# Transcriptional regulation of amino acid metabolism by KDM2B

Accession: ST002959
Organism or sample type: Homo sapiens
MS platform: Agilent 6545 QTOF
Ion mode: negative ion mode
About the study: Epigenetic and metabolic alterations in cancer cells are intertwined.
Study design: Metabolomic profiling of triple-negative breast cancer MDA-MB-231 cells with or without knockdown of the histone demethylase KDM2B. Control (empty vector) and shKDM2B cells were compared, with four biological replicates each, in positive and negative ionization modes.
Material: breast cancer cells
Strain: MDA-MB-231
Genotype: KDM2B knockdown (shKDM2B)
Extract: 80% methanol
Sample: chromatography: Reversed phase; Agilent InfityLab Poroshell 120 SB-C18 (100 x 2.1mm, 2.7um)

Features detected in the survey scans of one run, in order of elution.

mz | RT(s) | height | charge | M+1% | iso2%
966.2073 | 124 | 4.4e4 | 2 | 64 | -
627.1405 | 124 | 3.8e4 | - | - | -
844.1722 | 124 | 3.7e4 | - | - | -
709.1212 | 125 | 3.0e5 | 1 | 27 | 16
917.2209 | 125 | 2.8e5 | 2 | 92 | -
377.1204 | 125 | 2.5e5 | - | - | -
399.1011 | 125 | 1.5e5 | - | - | -
649.1001 | 125 | 1.5e5 | 1 | 26 | 21
928.2109 | 125 | 1.2e5 | 2 | 99 | -
731.1030 | 125 | 1.1e5 | 1 | 31 | 11
354.0616 | 125 | 9.7e4 | - | - | -
328.0584 | 125 | 9.6e4 | 1 | 12 | -
272.0174 | 125 | 8.2e4 | - | - | -
864.6432 | 125 | 7.8e4 | 2 | 80 | -
203.1027 | 125 | 6.7e4 | - | - | -
163.0235 | 125 | 5.1e4 | - | - | -
326.0489 | 125 | 4.9e4 | - | - | -
644.1177 | 125 | 4.5e4 | 2 | 48 | -
875.6350 | 125 | 4.5e4 | 2 | 57 | -
665.0636 | 125 | 3.8e4 | - | - | -
633.6296 | 125 | 3.8e4 | - | - | -
170.0449 | 125 | 3.2e5 | - | - | -
102.0546 | 125 | 1.1e5 | - | - | -
397.0918 | 125 | 8.1e4 | - | - | -
286.0335 | 126 | 1.1e5 | - | - | -
569.5579 | 126 | 7.8e4 | - | - | -
267.9966 | 126 | 7.5e4 | - | - | -
174.0398 | 126 | 7.4e4 | - | - | -
585.0222 | 126 | 5.2e4 | 2 | 53 | -
340.0579 | 126 | 4.8e4 | - | - | -
589.5306 | 126 | 3.9e4 | - | - | -
293.0815 | 126 | 1.0e5 | - | - | -
360.1416 | 126 | 5.8e4 | - | - | -
106.0212 | 126 | 5.1e4 | - | - | -
391.1124 | 127 | 1.1e5 | 1 | 18 | -
413.0941 | 127 | 5.0e4 | - | - | -
216.0424 | 128 | 3.3e5 | - | - | -
299.0374 | 128 | 3.0e5 | - | - | -
359.0729 | 128 | 2.6e5 | - | - | -
111.0185 | 128 | 2.4e5 | - | - | -
212.0556 | 128 | 2.0e5 | - | - | -
357.0550 | 128 | 1.8e5 | - | - | -
333.0935 | 128 | 1.7e5 | - | - | -
346.1251 | 128 | 1.6e5 | - | - | -
150.0548 | 128 | 1.4e5 | - | - | -
372.1051 | 128 | 1.3e5 | - | - | -
441.0807 | 128 | 1.2e5 | - | - | -
278.0432 | 128 | 1.1e5 | - | - | -
131.0336 | 128 | 9.9e4 | - | - | -
451.1103 | 128 | 9.8e4 | - | - | -
452.0976 | 128 | 8.3e4 | - | - | -
230.0663 | 128 | 7.5e4 | - | - | -
253.9990 | 128 | 6.1e4 | - | - | -
379.9915 | 128 | 5.6e4 | - | - | -
200.0556 | 128 | 4.6e4 | - | - | -
405.1053 | 128 | 4.6e4 | - | - | -
542.2141 | 128 | 4.4e4 | - | - | -
327.0237 | 129 | 2.6e5 | - | - | -
341.0385 | 129 | 2.1e5 | - | - | -
300.0257 | 129 | 1.8e5 | - | - | -
226.0716 | 129 | 1.8e5 | - | - | -
522.9871 | 129 | 1.3e5 | - | - | -
218.0394 | 129 | 1.3e5 | - | - | -
265.0499 | 129 | 1.0e5 | - | - | -
586.1774 | 129 | 9.9e4 | 1 | 30 | -
311.0497 | 129 | 9.2e4 | - | - | -
228.0874 | 129 | 9.2e4 | - | - | -
163.0385 | 129 | 7.2e4 | - | - | -
205.0347 | 129 | 7.1e4 | - | - | -
329.0200 | 129 | 6.4e4 | - | - | -
495.1171 | 129 | 5.7e4 | - | - | -
572.1176 | 129 | 5.7e4 | - | - | -
395.0954 | 129 | 4.5e4 | - | - | -
739.9743 | 129 | 4.3e4 | - | - | -
440.0222 | 129 | 4.2e4 | - | - | -
110.0234 | 129 | 1.0e5 | - | - | -
269.0588 | 129 | 7.8e4 | - | - | -
264.0277 | 129 | 6.4e4 | - | - | -
545.0991 | 129 | 4.8e4 | - | - | -
358.0184 | 129 | 3.8e4 | - | - | -
435.1185 | 130 | 3.8e5 | 1 | 18 | -
247.0391 | 130 | 1.2e5 | - | - | -
316.0407 | 130 | 1.1e5 | - | - | -
187.1080 | 130 | 9.2e4 | - | - | -
400.0030 | 130 | 6.6e4 | - | - | -
418.0411 | 130 | 6.4e4 | - | - | -
336.0597 | 130 | 5.5e4 | - | - | -
410.0316 | 130 | 4.3e4 | - | - | -
457.1008 | 130 | 4.1e4 | - | - | -
297.9808 | 130 | 3.9e4 | - | - | -
99.0072 | 131 | 3.5e5 | - | - | -
330.0355 | 131 | 3.2e5 | 1 | 7 | 40
185.0057 | 131 | 3.1e5 | - | - | -
257.0274 | 131 | 1.7e5 | 1 | 9 | -
236.9779 | 131 | 8.0e4 | - | - | -
251.0705 | 131 | 7.4e4 | - | - | -
214.9958 | 131 | 4.5e4 | - | - | -
258.1822 | 132 | 1.0e5 | 1 | 15 | -
326.0486 | 132 | 6.8e4 | - | - | -
196.9590 | 132 | 6.5e4 | - | - | -
352.0172 | 132 | 4.0e4 | - | - | -
378.0963 | 133 | 1.2e5 | - | - | -
275.0000 | 133 | 9.6e4 | - | - | -
277.8607 | 133 | 6.9e4 | - | - | -
584.1402 | 133 | 5.0e4 | 1 | 24 | -
380.0931 | 133 | 4.2e4 | - | - | -
245.1141 | 134 | 2.9e5 | 1 | 10 | -
116.0339 | 134 | 1.2e5 | - | - | -
288.1199 | 134 | 8.2e4 | - | - | -
279.8580 | 134 | 6.1e4 | - | - | -
142.9950 | 134 | 2.1e5 | - | - | -
261.0278 | 134 | 1.8e5 | - | - | -
173.0055 | 134 | 1.1e5 | - | - | -
285.0727 | 134 | 4.4e4 | - | - | -
325.0651 | 135 | 6.2e4 | - | - | -
403.1290 | 136 | 3.8e4 | 1 | 22 | -
92.9265 | 136 | 3.7e5 | - | - | -
118.0495 | 136 | 1.1e5 | - | - | -
178.0167 | 136 | 8.8e4 | - | - | -
231.1343 | 136 | 7.4e4 | - | - | -
201.8015 | 136 | 6.9e4 | - | - | -
206.0478 | 136 | 6.6e4 | - | - | -
213.8885 | 136 | 4.7e4 | - | - | -
207.8361 | 136 | 4.2e4 | - | - | -
235.9256 | 136 | 3.8e4 | - | - | -
94.9235 | 137 | 2.7e5 | - | - | -
205.8391 | 137 | 4.1e4 | - | - | -
193.8146 | 137 | 3.8e4 | - | - | -
219.0312 | 137 | 3.7e4 | - | - | -
173.0923 | 138 | 2.2e5 | - | - | -
132.9450 | 138 | 1.0e5 | - | - | -
418.0715 | 139 | 4.9e4 | - | - | -
400.0332 | 139 | 4.4e4 | - | - | -
217.1186 | 140 | 1.2e5 | - | - | -
164.9560 | 140 | 1.3e5 | - | - | -
410.0611 | 140 | 5.4e4 | 1 | 12 | -
336.0874 | 141 | 3.7e5 | 1 | 12 | 5
198.0738 | 141 | 2.7e5 | 1 | 8 | -
386.0957 | 141 | 1.7e5 | 2 | 34 | -
229.0823 | 141 | 1.1e5 | - | - | -
795.1795 | 141 | 6.8e4 | 1 | 32 | 17
160.0969 | 141 | 6.2e4 | - | - | -
166.0267 | 141 | 5.8e4 | - | - | -
120.0143 | 141 | 5.6e4 | - | - | -
162.0759 | 141 | 5.4e4 | - | - | -
234.0783 | 141 | 5.0e4 | - | - | -
123.0089 | 141 | 4.9e4 | - | - | -
358.0685 | 141 | 4.6e4 | - | - | -
139.0059 | 141 | 4.6e4 | - | - | -
215.0324 | 141 | 4.2e4 | - | - | -
127.0388 | 141 | 4.0e4 | - | - | -
689.9961 | 141 | 3.8e4 | 1 | 34 | 10
257.0781 | 141 | 3.5e5 | - | - | -
258.1459 | 141 | 2.3e5 | 1 | 11 | -
513.0976 | 141 | 1.4e5 | 1 | 21 | 10
98.9476 | 141 | 8.9e4 | - | - | -
260.0453 | 141 | 5.2e4 | - | - | -
156.0825 | 141 | 4.6e4 | - | - | -
265.9886 | 141 | 4.1e4 | - | - | -
112.0390 | 142 | 9.8e4 | - | - | -
203.0337 | 142 | 9.0e4 | - | - | -
276.0172 | 142 | 8.7e4 | - | - | -
180.9721 | 142 | 6.2e4 | - | - | -
218.0303 | 142 | 4.8e4 | - | - | -
283.1641 | 142 | 4.4e4 | 1 | 15 | -
170.8321 | 142 | 4.3e4 | - | - | -
290.9293 | 142 | 3.8e4 | - | - | -
231.0983 | 143 | 1.3e5 | 1 | 9 | -
190.0170 | 144 | 3.7e5 | - | - | -
309.1094 | 145 | 3.0e5 | 1 | 16 | -
171.0265 | 145 | 4.8e4 | - | - | -
235.0711 | 146 | 6.3e4 | - | - | -
321.0490 | 146 | 1.6e5 | 1 | 12 | -
441.0733 | 146 | 1.6e5 | - | - | -
481.0920 | 146 | 6.9e4 | 1 | 18 | -
131.0336 | 146 | 4.9e4 | - | - | -
195.8101 | 147 | 3.0e5 | 1 | 3 | -
451.1024 | 147 | 1.8e5 | 1 | 15 | 5
189.0205 | 147 | 1.7e5 | - | - | -
443.0700 | 147 | 6.0e4 | 1 | 14 | -
348.0875 | 147 | 4.5e4 | - | - | -
201.8013 | 147 | 3.9e4 | - | - | -
399.1091 | 147 | 1.2e5 | 1 | 17 | -
198.9352 | 147 | 5.5e4 | - | - | -
235.9256 | 147 | 4.1e4 | - | - | -
262.1294 | 148 | 3.7e4 | - | - | -
236.0784 | 149 | 5.5e4 | - | - | -
161.0446 | 149 | 2.1e5 | - | - | -
198.9172 | 149 | 5.5e4 | - | - | -
174.0445 | 150 | 1.1e5 | - | - | -
292.0433 | 150 | 1.0e5 | - | - | -
248.9601 | 150 | 4.2e4 | - | - | -
198.0737 | 150 | 3.0e5 | - | - | -
146.0255 | 150 | 1.4e5 | - | - | -
158.0132 | 150 | 1.3e5 | - | - | -
144.0338 | 150 | 1.1e5 | - | - | -
188.0449 | 150 | 9.0e4 | - | - | -
160.0969 | 150 | 8.0e4 | - | - | -
283.1637 | 150 | 5.1e4 | 1 | 17 | -
290.9293 | 150 | 3.7e4 | - | - | -
162.0759 | 151 | 1.8e5 | - | - | -
295.0424 | 151 | 1.4e5 | 1 | 12 | 12
147.0096 | 151 | 1.3e5 | - | - | -
172.0606 | 151 | 8.5e4 | - | - | -
205.0516 | 151 | 8.1e4 | - | - | -
260.0453 | 151 | 6.5e4 | - | - | -
234.0784 | 151 | 4.2e4 | - | - | -
361.1066 | 151 | 4.0e4 | - | - | -
156.0825 | 151 | 3.9e4 | - | - | -
292.9258 | 151 | 3.8e4 | - | - | -
176.0362 | 152 | 2.8e5 | - | - | -
190.0008 | 152 | 2.0e5 | - | - | -
276.0173 | 152 | 9.8e4 | - | - | -
162.9852 | 152 | 7.8e4 | - | - | -
173.0444 | 152 | 7.3e4 | - | - | -
284.0252 | 152 | 5.3e4 | - | - | -
433.1945 | 152 | 4.8e4 | 1 | 19 | -
120.0143 | 152 | 4.6e4 | - | - | -
265.9886 | 152 | 4.3e4 | - | - | -
190.9974 | 152 | 2.5e5 | - | - | -
200.0557 | 152 | 2.2e5 | - | - | -
199.0717 | 152 | 1.2e5 | - | - | -
207.0312 | 152 | 9.9e4 | - | - | -
203.0338 | 152 | 9.9e4 | - | - | -
202.0375 | 152 | 9.1e4 | - | - | -
217.0344 | 152 | 5.0e4 | - | - | -
251.1039 | 153 | 1.3e5 | 1 | 15 | -
265.0866 | 153 | 4.2e4 | - | - | -
453.0763 | 154 | 8.9e4 | 1 | 16 | 7
279.0651 | 154 | 5.1e4 | - | - | -
173.0059 | 155 | 9.1e4 | - | - | -
360.1418 | 155 | 5.7e4 | - | - | -
305.0454 | 157 | 1.7e5 | - | - | -
178.9996 | 157 | 1.1e5 | - | - | -
237.0879 | 158 | 7.4e4 | 1 | 12 | -
252.0873 | 159 | 6.6e4 | 1 | 14 | -
133.0494 | 160 | 2.7e5 | - | - | -
213.8885 | 161 | 5.9e4 | - | - | -
193.8146 | 161 | 5.0e4 | - | - | -
293.0816 | 161 | 1.3e5 | 1 | 11 | 4
277.0859 | 161 | 9.6e4 | 1 | 13 | -
160.0241 | 161 | 4.1e4 | - | - | -
332.1469 | 161 | 4.1e4 | 1 | 18 | -
201.8014 | 162 | 1.0e5 | - | - | -
205.8391 | 162 | 6.7e4 | - | - | -
364.1191 | 162 | 1.0e5 | 1 | 17 | 5
207.8361 | 162 | 6.6e4 | - | - | -
273.0726 | 163 | 1.2e5 | 1 | 11 | -
227.0666 | 163 | 6.8e4 | - | - | -
263.0437 | 163 | 4.5e4 | - | - | -
317.0986 | 164 | 4.1e4 | - | - | -
360.1273 | 164 | 5.4e4 | - | - | -
633.0883 | 164 | 3.9e4 | 1 | 23 | -
337.0447 | 165 | 3.2e5 | 1 | 11 | -
286.0507 | 165 | 1.5e5 | - | - | -
400.0789 | 166 | 3.2e5 | 1 | 15 | 4
190.0008 | 166 | 9.8e4 | - | - | -
436.0563 | 166 | 6.0e4 | 1 | 15 | 33
415.2307 | 166 | 4.6e4 | 1 | 19 | -
476.0767 | 166 | 4.4e4 | - | - | -
174.0080 | 166 | 6.4e4 | - | - | -
287.1359 | 166 | 5.4e4 | - | - | -
479.0909 | 167 | 7.4e4 | 1 | 22 | 13
302.1355 | 168 | 3.8e4 | - | - | -
226.8841 | 169 | 8.5e4 | - | - | -
235.0718 | 169 | 7.7e4 | - | - | -
102.0182 | 170 | 3.0e5 | - | - | -
359.1569 | 170 | 4.6e4 | - | - | -
228.8808 | 171 | 5.3e4 | - | - | -
385.2571 | 171 | 4.8e4 | 1 | 21 | -
174.0445 | 172 | 6.7e4 | - | - | -
201.1235 | 172 | 2.8e5 | - | - | -
219.0769 | 173 | 3.2e5 | 1 | 11 | -
330.1138 | 173 | 5.0e4 | - | - | -
350.0985 | 173 | 3.9e4 | 1 | 18 | -
202.1078 | 173 | 1.5e5 | - | - | -
328.1172 | 174 | 1.5e5 | - | - | -
356.0686 | 174 | 5.9e4 | 1 | 13 | -
322.0538 | 175 | 2.2e5 | 1 | 11 | 9
129.0544 | 176 | 1.1e5 | - | - | -
324.8611 | 176 | 4.3e4 | - | - | -
322.8646 | 176 | 4.4e4 | - | - | -
247.0390 | 177 | 1.0e5 | - | - | -
430.1043 | 178 | 4.3e4 | - | - | -
325.0319 | 179 | 3.2e5 | 1 | 12 | 34
365.0501 | 179 | 2.8e5 | 1 | 12 | -
343.0895 | 179 | 2.8e5 | 1 | 11 | -
557.1368 | 179 | 2.1e5 | 1 | 26 | -
330.0686 | 179 | 1.3e5 | 1 | 15 | -
593.1143 | 179 | 7.0e4 | 1 | 19 | 40
351.0353 | 179 | 6.2e4 | - | - | -
560.2215 | 179 | 4.4e4 | 1 | 36 | -
359.0846 | 179 | 4.1e4 | - | - | -
581.1592 | 179 | 4.0e4 | - | - | -
633.1306 | 179 | 4.0e4 | - | - | -
413.0037 | 179 | 3.7e4 | - | - | -
129.0181 | 180 | 3.0e5 | - | - | -
302.0658 | 180 | 2.7e5 | - | - | -
313.0792 | 180 | 2.0e5 | 1 | 12 | -
550.1652 | 180 | 1.6e5 | 1 | 20 | -
534.1700 | 180 | 8.6e4 | - | - | -
596.1710 | 180 | 7.0e4 | 1 | 25 | -
803.2373 | 180 | 6.1e4 | - | - | -
357.1050 | 180 | 5.8e4 | - | - | -
298.0698 | 180 | 5.5e4 | - | - | -
397.0318 | 180 | 4.5e4 | - | - | -
266.0896 | 180 | 3.8e4 | - | - | -
586.1408 | 180 | 1.0e5 | 1 | 24 | 32
358.1002 | 180 | 4.4e4 | - | - | -
318.0609 | 181 | 3.0e5 | 1 | 10 | 30
328.0895 | 181 | 1.4e5 | - | - | -
350.0718 | 181 | 7.4e4 | - | - | -
376.0666 | 182 | 7.2e4 | - | - | -
664.1193 | 183 | 1.3e5 | 1 | 23 | -
249.0548 | 183 | 5.3e4 | - | - | -
187.1080 | 184 | 9.3e4 | - | - | -
316.8979 | 184 | 4.1e4 | - | - | -
160.0605 | 184 | 7.3e4 | - | - | -
245.1141 | 184 | 6.6e4 | 1 | 14 | -
260.0207 | 184 | 5.4e4 | - | - | -
352.8748 | 184 | 5.3e4 | 1 | 8 | 94
114.0546 | 185 | 1.3e5 | - | - | -
294.1099 | 186 | 6.2e4 | - | - | -
360.0868 | 188 | 2.6e5 | 1 | 14 | 4
237.1008 | 188 | 7.0e4 | - | - | -
269.1121 | 188 | 6.8e4 | - | - | -
182.0448 | 188 | 5.7e4 | - | - | -
251.1039 | 188 | 1.2e5 | 1 | 14 | -
222.0433 | 188 | 5.9e4 | - | - | -
479.0913 | 188 | 5.0e4 | 1 | 24 | 9
316.5316 | 190 | 5.4e4 | 2 | 25 | -
634.0717 | 191 | 4.0e4 | 1 | 21 | -
371.1929 | 191 | 3.7e4 | - | - | -
207.8361 | 192 | 6.7e4 | - | - | -
332.1467 | 192 | 4.6e4 | 1 | 19 | -
218.0486 | 192 | 4.5e4 | - | - | -
127.0388 | 192 | 3.7e4 | - | - | -
142.0497 | 194 | 2.3e5 | - | - | -
467.0912 | 194 | 1.2e5 | 1 | 17 | 8
130.0497 | 195 | 1.2e5 | - | - | -
308.1257 | 196 | 3.5e5 | 1 | 17 | 2
328.0457 | 196 | 1.6e5 | 1 | 11 | -
202.0711 | 196 | 1.0e5 | - | - | -
200.0557 | 196 | 1.0e5 | - | - | -
497.1028 | 196 | 1.5e5 | 1 | 19 | 10
306.0763 | 196 | 4.6e4 | - | - | -
477.1663 | 197 | 5.3e4 | 1 | 24 | -
452.1676 | 197 | 4.9e4 | 1 | 20 | -
476.5585 | 197 | 7.8e4 | 2 | 35 | -
223.8484 | 198 | 6.2e4 | - | - | -
326.1355 | 198 | 5.5e4 | - | - | -
406.1725 | 199 | 1.5e5 | 1 | 20 | 3
366.1307 | 199 | 5.2e4 | 1 | 20 | -
360.1419 | 199 | 4.5e4 | 1 | 18 | -
281.1146 | 200 | 4.9e4 | 1 | 19 | -
216.0869 | 201 | 2.4e5 | 1 | 9 | -
251.1039 | 201 | 2.4e5 | 1 | 14 | -
580.0311 | 201 | 5.0e4 | - | - | -
593.1346 | 203 | 5.0e4 | 1 | 25 | -
373.1730 | 203 | 4.7e4 | 1 | 13 | -
370.0694 | 203 | 4.6e4 | 1 | 15 | -
180.0657 | 203 | 7.4e4 | - | - | -
202.1078 | 204 | 9.1e4 | - | - | -
579.0285 | 204 | 2.6e5 | - | - | -
222.0400 | 204 | 1.5e5 | 1 | 12 | -
215.1394 | 205 | 1.8e5 | - | - | -
375.0502 | 205 | 4.4e4 | 1 | 14 | -
295.0937 | 206 | 2.7e5 | 1 | 17 | 1
231.0442 | 206 | 9.5e4 | 1 | 11 | -
205.0129 | 206 | 5.1e4 | - | - | -
271.0477 | 206 | 4.2e4 | - | - | -
117.0179 | 206 | 1.2e5 | - | - | -
316.1514 | 206 | 9.1e4 | 1 | 15 | -
220.0281 | 206 | 6.6e4 | - | - | -
309.1093 | 207 | 3.0e5 | 1 | 16 | 2
477.1664 | 207 | 4.4e4 | 1 | 24 | -
113.9876 | 208 | 4.7e4 | - | - | -
183.0267 | 209 | 8.4e4 | - | - | -
283.0761 | 210 | 8.8e4 | 1 | 16 | -
479.0922 | 210 | 8.5e4 | 1 | 21 | 9
365.1360 | 212 | 6.9e4 | - | - | -
233.0964 | 212 | 5.2e4 | - | - | -
292.1310 | 212 | 3.8e5 | 1 | 15 | 2
349.0270 | 212 | 8.5e4 | 1 | 14 | 4
625.1599 | 213 | 1.3e5 | 1 | 25 | 12
405.1088 | 213 | 4.5e4 | - | - | -
571.1313 | 214 | 2.0e5 | 1 | 22 | 5
88.0025 | 215 | 5.3e4 | - | - | -
392.1130 | 216 | 4.6e4 | 1 | 15 | -
265.1195 | 216 | 1.7e5 | 1 | 14 | -
423.1533 | 216 | 8.3e4 | 1 | 21 | -
399.1999 | 216 | 5.0e4 | 1 | 17 | -
462.0672 | 217 | 4.6e4 | 1 | 19 | -
162.8380 | 217 | 7.5e4 | - | - | -
283.0686 | 218 | 1.4e5 | 1 | 10 | -
342.0355 | 219 | 9.0e4 | 1 | 9 | 35
330.1309 | 219 | 5.9e4 | 1 | 19 | -
322.0537 | 219 | 3.8e4 | - | - | -
497.1033 | 219 | 6.7e4 | 1 | 20 | 8
258.1459 | 220 | 1.7e5 | 1 | 13 | -
